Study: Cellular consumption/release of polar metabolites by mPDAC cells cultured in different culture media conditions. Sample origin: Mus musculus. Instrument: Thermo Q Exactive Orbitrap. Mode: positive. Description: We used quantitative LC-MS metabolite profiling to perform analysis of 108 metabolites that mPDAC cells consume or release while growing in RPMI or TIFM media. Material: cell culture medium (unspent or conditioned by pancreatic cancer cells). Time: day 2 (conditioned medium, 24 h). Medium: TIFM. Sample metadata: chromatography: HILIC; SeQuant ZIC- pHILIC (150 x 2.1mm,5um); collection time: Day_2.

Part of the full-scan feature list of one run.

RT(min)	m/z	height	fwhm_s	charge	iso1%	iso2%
9.84	224.278	4.7e5	9	-	-	-
9.84	102.055	4.6e5	12	-	-	-
9.84	117.452	4.3e5	11	-	-	-
9.84	98.806	3.5e5	11	-	-	-
9.86	119.261	7.4e5	11	-	-	-
9.86	105.085	7.0e5	12	-	-	-
9.86	188.453	5.8e5	8	-	-	-
9.86	141.114	5.8e5	34	-	-	-
9.86	158.611	5.1e5	14	-	-	-
9.86	92.483	4.4e5	12	-	-	-
9.86	99.056	4.4e5	18	-	-	-
9.86	149.338	4.2e5	13	-	-	-
9.86	162.563	4.1e5	11	-	-	-
9.86	86.032	3.0e5	8	-	-	-
9.88	469.807	5.8e5	5	-	-	-
9.88	271.374	4.9e5	6	-	-	-
9.88	212.140	3.1e5	31	-	-	-
9.88	85.220	2.8e5	9	-	-	-
9.88	115.968	2.7e5	12	-	-	-
9.90	315.199	7.3e5	13	-	-	-
9.90	129.076	6.8e5	18	-	-	-
9.90	335.036	5.8e5	9	-	-	-
9.90	82.647	3.4e5	12	-	-	-
9.92	159.504	9.2e5	8	-	-	-
9.92	147.062	8.4e5	9	-	-	-
9.92	130.057	8.0e5	12	-	-	-
9.92	553.834	7.8e5	9	-	-	-
9.92	131.047	6.0e5	14	-	-	-
9.92	106.087	4.1e5	63	-	-	-
9.92	127.021	3.5e5	7	-	-	-
9.94	638.035	9.4e5	11	-	-	-
9.94	376.052	4.9e5	12	-	-	-
9.94	411.560	3.2e5	11	-	-	-
9.94	74.237	2.7e5	9	-	-	-
9.94	90.043	2.5e5	11	-	-	-
9.94	320.608	2.4e5	11	-	-	-
9.96	74.097	9.1e5	26	-	-	-
9.96	343.098	5.2e5	7	-	-	-
9.96	379.056	3.9e5	12	-	-	-
9.96	667.722	3.4e5	11	-	-	-
9.96	93.018	2.8e5	11	-	-	-
9.96	121.251	2.2e5	11	-	-	-
9.98	131.022	6.7e5	13	-	-	-
9.98	130.036	5.5e5	11	-	-	-
9.98	164.121	3.4e5	13	-	-	-
9.98	87.056	1.7e5	6	-	-	-
10.00	146.082	4.4e5	20	-	-	-
10.00	180.088	4.0e5	17	-	-	-
10.00	197.556	2.6e5	8	-	-	-
10.02	459.187	2.4e5	14	-	-	-
10.02	158.082	2.4e5	8	-	-	-
10.02	193.134	2.3e5	19	-	-	-
10.02	195.122	1.9e5	8	-	-	-
10.04	460.195	6.9e5	8	-	-	-
10.04	424.000	6.7e5	12	-	-	-
10.04	132.102	3.7e5	6	-	-	-
10.04	662.518	3.0e5	8	-	-	-
10.06	172.097	4.9e5	12	-	-	-
10.06	339.346	4.4e5	24	-	-	-
10.06	91.059	4.1e5	8	-	-	-
10.06	335.012	2.7e5	5	-	-	-
10.07	151.008	3.4e5	15	-	-	-
10.07	186.107	2.5e5	17	-	-	-
10.07	526.053	2.4e5	9	-	-	-
10.07	196.092	1.8e5	11	-	-	-
10.07	263.147	1.1e5	11	-	-	-
10.09	401.038	2.9e5	14	-	-	-
10.09	212.054	2.6e5	8	-	-	-
10.09	398.034	2.6e5	13	-	-	-
10.09	199.181	2.1e5	14	-	-	-
10.09	273.019	2.0e5	11	-	-	-
10.09	280.166	1.9e5	13	-	-	-
10.09	400.245	1.6e5	12	-	-	-
10.11	155.043	6.0e5	18	-	-	-
10.11	166.098	3.6e5	26	-	-	-
10.11	127.087	2.9e5	39	-	-	-
10.11	172.061	2.1e5	8	-	-	-
10.11	109.254	1.1e5	10	-	-	-
10.11	189.031	1.1e5	11	-	-	-
10.11	212.128	1.0e5	13	-	-	-
10.13	179.084	3.0e5	9	-	-	-
10.13	219.077	2.8e5	10	-	-	-
10.13	104.060	2.1e5	6	-	-	-
10.13	104.080	1.8e5	10	-	-	-
10.13	104.061	1.6e5	14	-	-	-
10.13	316.983	1.5e5	6	-	-	-
10.15	123.041	2.2e5	20	-	-	-
10.15	137.046	2.1e5	21	-	-	-
10.15	168.097	1.8e5	12	-	-	-
10.15	342.203	1.3e5	6	-	-	-
10.15	271.383	1.0e5	7	-	-	-
10.15	224.281	9.5e4	8	-	-	-
10.17	128.071	6.5e5	13	-	-	-
10.17	169.986	4.0e5	14	-	-	-
10.17	274.275	2.2e5	20	-	-	-
10.17	166.108	2.1e5	12	-	-	-
10.17	145.098	2.0e5	18	-	-	-
10.17	172.990	1.8e5	10	-	-	-
10.17	211.013	1.7e5	10	-	-	-
10.17	173.121	1.7e5	8	-	-	-
10.17	295.001	1.5e5	14	-	-	-
10.17	85.201	1.1e5	8	-	-	-
10.17	384.323	1.0e5	5	-	-	-
10.17	162.088	9.2e4	10	-	-	-
10.19	105.068	3.0e5	12	-	-	-
10.19	286.153	1.7e5	8	-	-	-
10.19	210.098	1.5e5	6	-	-	-
10.19	433.242	1.1e5	8	-	-	-
10.21	104.068	7.0e5	11	-	-	-
10.21	267.098	1.7e5	14	-	-	-
10.21	160.097	1.2e5	8	-	-	-
10.21	257.150	1.2e5	10	-	-	-
10.23	169.059	7.6e5	15	-	-	-
10.23	107.081	2.0e5	11	-	-	-
10.23	108.056	1.5e5	5	-	-	-
10.23	163.108	1.4e5	6	-	-	-
10.23	98.072	8.2e4	11	-	-	-
10.25	158.155	3.3e5	46	-	-	-
10.25	157.074	2.0e5	18	-	-	-
10.25	248.135	1.8e5	13	-	-	-
10.25	308.092	1.7e5	8	-	-	-
10.25	415.213	1.5e5	10	-	-	-
10.25	154.045	1.4e5	12	-	-	-
10.25	150.113	1.3e5	12	-	-	-
10.27	210.138	3.8e5	9	-	-	-
10.27	203.114	2.9e5	9	-	-	-
10.27	283.123	2.4e5	11	-	-	-
10.27	335.037	1.9e5	6	-	-	-
10.27	261.122	1.7e5	11	-	-	-
10.27	115.089	1.6e5	10	-	-	-
10.29	318.125	4.2e5	11	-	-	-
10.29	150.087	3.7e5	7	-	-	-
10.29	391.285	1.9e5	14	-	-	-
10.29	384.582	1.5e5	5	-	-	-
10.31	144.983	9.3e5	287	-	-	-
10.31	171.150	6.3e5	50	-	-	-
10.31	315.159	5.8e5	11	-	-	-
10.31	172.117	5.1e5	56	-	-	-
10.31	221.081	4.3e5	9	-	-	-
10.31	88.058	3.8e5	6	-	-	-
10.31	292.153	3.3e5	9	-	-	-
10.31	209.135	2.8e5	9	-	-	-
10.31	108.057	2.6e5	6	-	-	-
10.33	175.072	3.7e5	12	-	-	-
10.33	91.050	2.1e5	8	-	-	-
10.35	301.128	4.2e5	8	-	-	-
10.35	341.053	3.0e5	5	-	-	-
10.35	115.070	2.4e5	21	-	-	-
10.37	424.014	8.1e5	6	-	-	-
10.37	98.984	6.3e5	7	-	-	-
10.37	263.050	4.8e5	11	-	-	-
10.37	107.054	2.8e5	12	-	-	-
10.37	213.095	2.6e5	8	-	-	-
10.37	179.950	2.6e5	14	-	-	-
10.37	146.713	2.6e5	13	-	-	-
10.37	149.337	2.4e5	18	-	-	-
10.37	89.217	2.3e5	16	-	-	-
10.37	250.887	2.3e5	6	-	-	-
10.37	232.648	2.1e5	7	-	-	-
10.37	106.000	2.1e5	15	-	-	-
10.39	865.316	5.6e5	14	-	-	-
10.39	148.043	5.5e5	14	-	-	-
10.39	340.029	5.0e5	11	-	-	-
10.39	350.415	4.7e5	14	-	-	-
10.39	427.107	4.1e5	6	-	-	-
10.39	523.455	3.5e5	14	-	-	-
10.39	92.482	3.2e5	13	-	-	-
10.39	245.197	2.9e5	14	-	-	-
10.39	85.261	2.7e5	15	-	-	-
10.39	85.218	2.6e5	12	-	-	-
10.39	148.097	2.6e5	48	-	-	-
10.39	70.065	2.5e5	7	-	-	-
10.39	277.200	2.4e5	48	-	-	-
10.39	98.002	2.4e5	13	-	-	-
10.39	74.248	2.3e5	9	-	-	-
10.39	312.402	2.1e5	16	-	-	-
10.39	71.804	2.1e5	12	-	-	-
10.39	320.608	2.1e5	8	-	-	-
10.39	113.241	2.1e5	16	-	-	-
10.39	141.667	2.1e5	12	-	-	-
10.39	88.779	2.0e5	16	-	-	-
10.39	74.852	1.8e5	20	-	-	-
10.39	74.214	1.8e5	18	-	-	-
10.41	159.505	8.8e5	18	-	-	-
10.41	98.985	7.4e5	6	-	-	-
10.41	638.039	7.4e5	11	-	-	-
10.41	176.056	5.9e5	14	-	-	-
10.41	154.075	5.9e5	12	-	-	-
10.41	353.109	5.8e5	11	-	-	-
10.41	86.097	5.1e5	9	-	-	-
10.41	166.027	4.9e5	13	-	-	-
10.41	294.447	4.7e5	13	-	-	-
10.41	364.167	4.6e5	18	-	-	-
10.41	188.444	4.4e5	14	-	-	-
10.41	153.096	4.2e5	14	-	-	-
10.41	116.071	3.9e5	22	-	-	-
10.41	753.771	3.9e5	11	-	-	-
10.41	165.626	3.8e5	12	-	-	-
10.41	184.731	3.1e5	14	-	-	-
10.41	132.055	2.9e5	18	-	-	-
